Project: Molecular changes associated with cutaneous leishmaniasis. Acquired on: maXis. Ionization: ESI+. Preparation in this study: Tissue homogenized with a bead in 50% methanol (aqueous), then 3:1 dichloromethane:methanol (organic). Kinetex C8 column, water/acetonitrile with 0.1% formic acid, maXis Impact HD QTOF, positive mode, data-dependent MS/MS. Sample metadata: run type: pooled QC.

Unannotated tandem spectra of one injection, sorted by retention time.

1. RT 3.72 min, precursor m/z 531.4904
81.073 : 77.34
82.072 : 6.52
83.087 : 7.78
84.083 : 33.13
93.074 : 5.70
95.088 : 30.49
97.104 : 8.07
105.072 : 6.09
110.063 : 19.76
123.120 : 100.00
124.124 : 8.75
138.093 : 8.07
347.330 : 8.94
392.354 : 26.76
393.353 : 7.10
394.372 : 6.04
412.392 : 6.13
430.407 : 5.46
458.401 : 72.02
459.401 : 25.95
460.414 : 14.01
531.489 : 69.14

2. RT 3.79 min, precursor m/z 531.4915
79.057 : 9.15
81.073 : 100.00
82.075 : 8.81
84.083 : 18.16
95.088 : 31.57
97.105 : 6.06
109.106 : 12.59
110.062 : 29.42
112.077 : 5.25
123.120 : 83.94
124.121 : 8.68
250.181 : 7.67
347.330 : 5.85
392.353 : 16.02
393.352 : 5.45
394.371 : 7.67
395.368 : 5.58
430.405 : 5.58
458.400 : 64.06
459.400 : 18.85
460.415 : 15.21
531.486 : 39.84

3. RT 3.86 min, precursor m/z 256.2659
84.077 : 6.41
88.078 : 10.75
91.057 : 5.47
95.049 : 7.17
102.095 : 10.75
105.071 : 5.66
108.961 : 5.28
125.097 : 8.30
134.999 : 4.15
200.204 : 6.79
256.264 : 100.00

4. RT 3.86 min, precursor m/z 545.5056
79.056 : 11.45
81.073 : 88.23
83.089 : 6.26
84.083 : 20.57
91.057 : 7.00
95.086 : 8.59
110.062 : 27.05
111.066 : 6.79
121.103 : 8.06
123.119 : 100.00
134.114 : 6.36
150.099 : 6.47
180.177 : 7.32
250.254 : 10.28
262.176 : 5.41
406.368 : 25.12
470.395 : 5.83
471.397 : 7.53
472.417 : 32.89
473.426 : 11.13
543.489 : 13.68
545.504 : 54.39

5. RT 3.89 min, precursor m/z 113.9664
90.951 : 100.00
92.948 : 3.70
99.007 : 10.22
100.938 : 6.07
107.944 : 3.11
108.959 : 38.53

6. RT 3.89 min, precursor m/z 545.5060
81.072 : 75.93
82.075 : 5.49
83.089 : 10.64
84.083 : 28.10
85.033 : 6.39
91.057 : 4.34
95.087 : 13.60
109.101 : 8.76
110.062 : 9.58
123.120 : 100.00
124.126 : 6.39
133.972 : 4.83
135.082 : 4.34
137.133 : 4.10
145.099 : 4.10
161.138 : 4.26
406.370 : 7.95
444.423 : 5.57
472.415 : 24.00
473.415 : 8.84
543.498 : 9.17
545.502 : 54.54

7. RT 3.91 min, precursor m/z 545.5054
79.057 : 5.19
81.072 : 92.43
82.075 : 10.71
83.089 : 12.76
84.084 : 23.05
95.089 : 32.32
110.063 : 9.01
121.102 : 5.95
123.119 : 100.00
124.121 : 12.50
133.101 : 4.85
168.107 : 5.61
184.076 : 6.21
194.115 : 4.25
225.216 : 8.76
247.936 : 4.25
444.422 : 5.53
472.416 : 25.76
473.426 : 13.61
528.482 : 4.76
543.493 : 5.02
545.505 : 59.38

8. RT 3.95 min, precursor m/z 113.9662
90.950 : 100.00
100.947 : 11.36
108.961 : 32.23
113.968 : 4.54

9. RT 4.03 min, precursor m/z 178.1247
91.055 : 100.00
119.050 : 5.13
178.127 : 17.52

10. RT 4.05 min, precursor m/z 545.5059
79.058 : 11.05
81.073 : 100.00
82.075 : 8.97
83.089 : 7.87
84.083 : 26.78
95.089 : 37.45
107.089 : 15.14
110.063 : 14.44
121.103 : 7.87
123.119 : 70.31
172.009 : 5.98
406.367 : 14.25
408.383 : 5.88
408.402 : 6.08
426.416 : 7.47
454.402 : 12.35
472.418 : 42.72
473.418 : 16.53
474.428 : 11.35
475.437 : 10.66
543.496 : 6.67
545.507 : 57.96

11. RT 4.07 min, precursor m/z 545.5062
79.057 : 9.30
81.074 : 61.43
82.069 : 3.78
84.083 : 17.93
85.086 : 3.99
94.074 : 5.45
95.088 : 25.78
107.084 : 3.56
110.061 : 7.55
122.113 : 3.70
123.120 : 100.00
124.122 : 8.35
187.096 : 3.63
189.162 : 3.92
406.364 : 9.52
407.371 : 4.65
409.398 : 6.46
472.421 : 27.59
473.419 : 5.81
474.436 : 13.37
475.431 : 5.66
545.504 : 24.11

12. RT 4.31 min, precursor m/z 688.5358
79.056 : 6.56
80.052 : 2.86
81.072 : 7.04
82.067 : 13.40
83.088 : 3.74
86.098 : 23.02
95.089 : 8.94
96.082 : 5.07
121.107 : 3.38
125.001 : 16.63
184.076 : 90.92
185.085 : 4.59
224.240 : 13.53
236.240 : 100.00
237.244 : 9.66
238.247 : 4.79
250.260 : 6.84
252.271 : 3.26
254.250 : 8.78
264.264 : 4.95
268.888 : 3.34
490.467 : 5.55

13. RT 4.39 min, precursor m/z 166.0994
82.932 : 14.47
83.067 : 5.47
95.052 : 9.33
107.049 : 11.90
121.078 : 8.36
122.060 : 8.04
124.090 : 100.00
125.074 : 17.04
133.056 : 10.61
166.102 : 21.86

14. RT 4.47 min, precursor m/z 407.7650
81.076 : 14.17
86.100 : 85.84
91.056 : 13.93
94.066 : 21.78
102.097 : 16.46
104.110 : 16.46
117.000 : 15.19
125.002 : 31.40
155.027 : 15.19
158.028 : 25.32
167.007 : 16.20
168.015 : 28.10
170.915 : 20.00
177.015 : 14.94
184.077 : 100.00
214.942 : 57.47
251.853 : 13.67
256.003 : 69.09
264.271 : 57.96
265.271 : 16.71
274.014 : 23.79
387.250 : 35.94

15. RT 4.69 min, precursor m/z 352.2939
79.057 : 5.72
81.062 : 7.85
82.068 : 48.88
86.099 : 100.00
93.073 : 6.28
96.082 : 4.15
98.986 : 16.82
104.110 : 4.48
105.047 : 10.09
109.092 : 4.82
117.000 : 11.55
123.080 : 4.26
124.090 : 4.03
125.002 : 72.07
184.074 : 96.88
185.082 : 6.62
195.167 : 4.37
209.214 : 4.15
230.151 : 4.71
256.259 : 8.41
264.271 : 63.33
265.271 : 4.15

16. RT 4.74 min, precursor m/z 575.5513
81.072 : 91.36
82.078 : 10.25
84.083 : 26.34
95.087 : 6.71
97.066 : 4.60
109.968 : 5.65
110.065 : 5.55
123.120 : 100.00
140.073 : 6.41
184.076 : 22.31
338.363 : 4.31
414.187 : 6.51
434.398 : 4.41
436.419 : 5.65
474.460 : 5.08
486.442 : 4.69
500.445 : 16.19
501.450 : 6.61
502.461 : 25.00
503.457 : 4.12
573.521 : 6.99
575.548 : 35.06

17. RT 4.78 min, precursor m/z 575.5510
79.058 : 11.19
81.072 : 82.57
83.087 : 5.90
84.084 : 11.88
93.075 : 5.46
95.089 : 23.24
97.105 : 7.20
110.061 : 8.41
121.105 : 7.72
123.119 : 100.00
124.122 : 9.97
184.074 : 8.24
434.401 : 6.24
436.423 : 14.49
474.467 : 7.46
475.479 : 7.29
484.456 : 7.72
500.447 : 9.11
502.463 : 41.89
503.463 : 13.71
573.536 : 14.14
575.552 : 84.38

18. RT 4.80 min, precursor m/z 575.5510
81.073 : 55.42
83.089 : 6.86
84.085 : 28.71
95.087 : 15.05
107.087 : 8.80
110.064 : 12.19
121.106 : 5.33
123.119 : 100.00
124.120 : 7.20
133.103 : 9.12
168.104 : 5.46
182.117 : 4.40
184.075 : 7.53
436.418 : 10.53
456.454 : 5.46
474.466 : 15.72
500.444 : 5.80
502.461 : 38.65
503.471 : 18.98
504.468 : 6.00
573.542 : 9.86
575.552 : 90.14

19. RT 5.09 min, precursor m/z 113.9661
90.952 : 100.00
92.953 : 16.66
99.010 : 7.97
100.947 : 13.77
108.960 : 32.86

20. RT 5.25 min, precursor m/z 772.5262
79.058 : 4.55
81.072 : 4.90
86.099 : 31.91
87.101 : 1.70
91.055 : 2.18
93.073 : 4.16
95.089 : 3.95
105.072 : 3.64
109.105 : 1.81
117.071 : 1.90
119.088 : 3.63
121.104 : 1.74
125.002 : 23.41
126.006 : 1.77
131.087 : 2.75
133.103 : 2.10
143.010 : 2.27
184.075 : 100.00
185.078 : 5.12
385.273 : 6.06
386.274 : 1.91
769.567 : 2.24

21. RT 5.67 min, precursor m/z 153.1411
84.059 : 6.19
96.084 : 10.05
124.088 : 5.15
135.034 : 9.80
153.140 : 100.00

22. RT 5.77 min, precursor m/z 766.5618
79.057 : 1.82
81.074 : 1.54
83.089 : 1.02
86.099 : 21.85
87.102 : 1.32
93.073 : 1.78
95.088 : 1.68
98.987 : 1.55
104.111 : 1.76
117.071 : 1.30
119.088 : 1.87
125.002 : 21.40
133.106 : 1.25
143.012 : 1.17
184.075 : 100.00
185.079 : 5.42
186.079 : 1.47
623.503 : 1.10
625.517 : 2.74
626.521 : 1.27
627.541 : 1.17

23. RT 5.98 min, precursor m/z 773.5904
86.099 : 24.04
87.102 : 1.58
104.110 : 1.79
125.002 : 19.40
143.011 : 1.26
184.075 : 100.00
185.079 : 9.69
186.081 : 1.33
773.584 : 1.63

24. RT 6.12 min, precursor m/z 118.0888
76.937 : 12.50
94.948 : 32.01
112.952 : 9.00
118.089 : 100.00

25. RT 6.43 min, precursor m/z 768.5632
79.056 : 3.66
81.072 : 5.79
83.087 : 1.76
86.099 : 21.96
91.057 : 3.76
93.073 : 4.47
95.088 : 5.91
98.986 : 1.87
104.112 : 2.14
105.073 : 3.70
119.089 : 1.71
125.002 : 22.07
184.075 : 100.00
185.078 : 5.55
186.079 : 2.07
264.271 : 1.33
332.298 : 1.30
341.308 : 2.84
627.543 : 1.94
628.542 : 2.13
629.546 : 3.91
630.549 : 1.55

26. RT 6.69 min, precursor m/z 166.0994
80.053 : 4.19
83.059 : 11.27
84.047 : 9.97
105.047 : 3.47
108.071 : 2.75
109.081 : 3.61
123.085 : 4.62
124.065 : 3.90
124.090 : 100.00
125.085 : 4.34
148.088 : 4.05
149.094 : 4.19
166.100 : 13.59

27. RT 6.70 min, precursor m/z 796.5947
79.057 : 2.85
81.074 : 5.62
83.089 : 1.69
85.103 : 1.47
86.099 : 19.87
91.057 : 3.94
93.073 : 3.67
95.088 : 3.87
104.109 : 1.65
105.072 : 3.20
109.103 : 2.00
119.087 : 2.25
125.003 : 19.21
143.013 : 1.55
184.076 : 100.00
185.078 : 7.14
264.269 : 3.40
310.313 : 1.93
655.570 : 11.57
656.571 : 5.07
737.515 : 1.41
796.605 : 2.32

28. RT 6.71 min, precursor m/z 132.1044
79.060 : 10.70
80.938 : 7.75
86.099 : 61.23
102.948 : 14.03
115.968 : 9.96
121.966 : 100.00
123.967 : 12.18
124.119 : 5.17

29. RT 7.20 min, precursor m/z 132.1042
74.939 : 7.66
86.098 : 47.51
98.953 : 21.46
106.067 : 11.49
108.935 : 8.81
121.967 : 100.00

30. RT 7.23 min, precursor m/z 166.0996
80.048 : 3.82
83.063 : 16.03
84.047 : 15.91
98.092 : 3.45
110.080 : 2.84
120.079 : 4.19
122.098 : 4.19
124.089 : 100.00
125.068 : 4.32
125.084 : 3.45
126.051 : 4.07
166.102 : 24.05
